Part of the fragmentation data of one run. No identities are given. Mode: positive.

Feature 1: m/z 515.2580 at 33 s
273.1775 45
272.1720 999
271.3296 46
238.9943 42
175.1193 396
112.0877 40
70.0655 226
61.0633 38

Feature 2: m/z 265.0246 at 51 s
265.0241 76
255.0400 999
142.0846 58
84.9599 364

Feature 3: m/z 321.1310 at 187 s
321.1308 999
156.0764 51
110.0713 271
84.0809 297
79.1106 40

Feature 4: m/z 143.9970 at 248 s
122.0193 999
121.9663 85
120.9808 59
120.0237 233
116.0022 33
102.9704 159
97.0078 113
88.0233 38
84.9599 825
79.0179 48

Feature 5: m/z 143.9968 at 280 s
134.0125 35
122.0193 999
121.9663 114
120.9809 53
120.0236 184
102.9703 145
97.0075 126
84.9598 841
56.9653 30

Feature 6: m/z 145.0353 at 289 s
145.0353 40
122.0193 999
121.9662 151
104.0088 32
97.0077 87
84.9599 102

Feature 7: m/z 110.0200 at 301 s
97.0096 64
96.0094 116
88.0043 108
87.0042 999
81.0337 117
77.9989 82
72.9375 38

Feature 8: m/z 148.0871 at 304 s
148.0868 999
130.0290 275
121.0285 188
88.9527 63
56.9653 35

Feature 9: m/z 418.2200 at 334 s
121.0923 173
120.0889 691
119.0856 999

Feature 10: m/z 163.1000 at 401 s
163.0978 367
154.9901 32
131.9743 418
113.9637 999
105.0336 55
100.0242 37
90.9477 127
72.9374 337
71.9295 44
55.9348 31

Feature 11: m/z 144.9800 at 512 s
144.9823 55
121.9662 999
103.9556 115
62.9295 185

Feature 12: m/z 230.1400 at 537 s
230.1417 999
188.0931 64
148.0869 142
124.0873 60
59.8892 53
58.0659 76

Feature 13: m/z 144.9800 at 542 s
144.9823 45
121.9662 999
103.9556 116
62.9295 182

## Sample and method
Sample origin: Homo sapiens
MS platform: Q Exactive
Time: waking
Material: saliva
Extract: 80% methanol
Title: SEED - Saliva Dataset
MassIVE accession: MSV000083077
